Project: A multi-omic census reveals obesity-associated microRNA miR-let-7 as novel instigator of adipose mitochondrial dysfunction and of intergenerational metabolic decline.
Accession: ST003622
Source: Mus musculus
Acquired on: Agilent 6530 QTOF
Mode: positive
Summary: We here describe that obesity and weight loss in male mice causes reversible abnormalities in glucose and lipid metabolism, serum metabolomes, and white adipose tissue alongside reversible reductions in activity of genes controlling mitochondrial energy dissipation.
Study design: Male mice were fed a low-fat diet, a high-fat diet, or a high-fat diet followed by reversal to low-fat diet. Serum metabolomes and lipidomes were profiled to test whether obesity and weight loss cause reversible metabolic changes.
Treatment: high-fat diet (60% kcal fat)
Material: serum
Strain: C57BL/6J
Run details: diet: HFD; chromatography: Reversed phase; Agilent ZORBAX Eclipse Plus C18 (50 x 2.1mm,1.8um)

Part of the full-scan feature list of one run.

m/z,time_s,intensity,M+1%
186.076,82,1.2e3,-
257.089,82,1.1e3,-
158.117,82,1.1e3,-
365.054,82,1.0e3,-
110.009,82,8.6e2,-
155.040,82,7.7e2,-
185.983,82,7.3e2,-
168.027,82,7.1e2,-
140.068,82,2.5e3,-
98.985,82,2.4e3,-
311.038,82,1.9e3,-
251.980,82,1.2e3,-
119.035,82,9.2e2,-
45.035,82,9.0e2,-
248.030,82,8.5e2,-
172.041,83,3.4e3,-
185.055,83,2.3e3,-
126.021,83,2.1e3,-
373.037,83,1.1e3,-
110.065,83,7.6e2,-
74.060,83,1.3e3,-
206.035,83,1.1e3,-
356.951,83,9.6e2,-
164.088,83,8.6e2,-
405.026,83,2.4e3,17
427.014,83,2.0e3,-
472.992,83,1.4e3,-
250.110,83,1.2e3,-
118.172,83,1.1e3,-
131.039,83,1.0e3,-
894.990,83,8.8e2,-
86.060,83,7.1e2,-
118.206,83,6.9e2,-
351.054,84,3.1e3,-
901.003,84,1.3e3,-
570.961,84,1.1e3,-
680.989,84,1.1e3,-
859.017,84,6.7e2,-
665.016,84,3.9e3,27
423.007,84,2.9e3,14
430.026,84,2.6e3,-
444.995,84,2.4e3,-
466.978,84,1.9e3,-
120.066,84,1.7e3,-
879.020,84,1.5e3,-
548.978,84,1.3e3,-
176.107,84,1.2e3,-
910.959,84,8.9e2,47
415.965,84,8.4e2,-
139.003,84,3.9e3,-
252.973,84,3.8e3,-
615.033,84,3.8e3,23
157.013,84,3.7e3,-
460.962,84,3.1e3,19
491.089,84,2.2e3,-
674.971,84,2.0e3,37
466.983,84,2.0e3,-
637.016,84,1.9e3,-
136.508,84,1.9e3,-
111.008,84,1.8e3,-
659.003,84,1.4e3,-
308.521,84,1.1e3,-
243.084,84,9.8e2,-
436.985,84,9.0e2,-
652.993,84,8.6e2,-
68.996,84,8.4e2,-
170.088,84,7.6e2,-
603.066,84,7.5e2,-
142.086,84,7.3e2,-
348.067,84,7.0e2,-
328.986,84,7.0e2,-
294.102,85,3.9e3,-
212.009,85,3.2e3,-
431.007,85,2.6e3,-
238.001,85,2.0e3,-
645.013,85,1.5e3,-
344.928,85,8.6e2,-
528.092,85,8.3e2,-
944.990,85,6.8e2,-
307.024,85,4.1e3,-
411.036,85,1.1e3,-
335.974,85,9.4e2,-
427.094,85,8.6e2,-
413.113,85,8.5e2,-
193.118,85,3.8e3,-
158.153,85,1.7e3,-
397.055,85,1.6e3,-
148.095,86,3.9e3,-
206.029,86,1.2e3,-
211.065,86,1.2e3,-
272.009,86,1.2e3,-
334.092,86,9.1e2,-
42.034,86,8.1e2,-
172.957,86,3.0e3,-
341.175,86,2.9e3,63
156.075,86,2.8e3,-
411.043,86,9.2e2,-
96.045,86,9.0e2,-
511.258,86,2.0e3,55
126.053,86,1.9e3,-
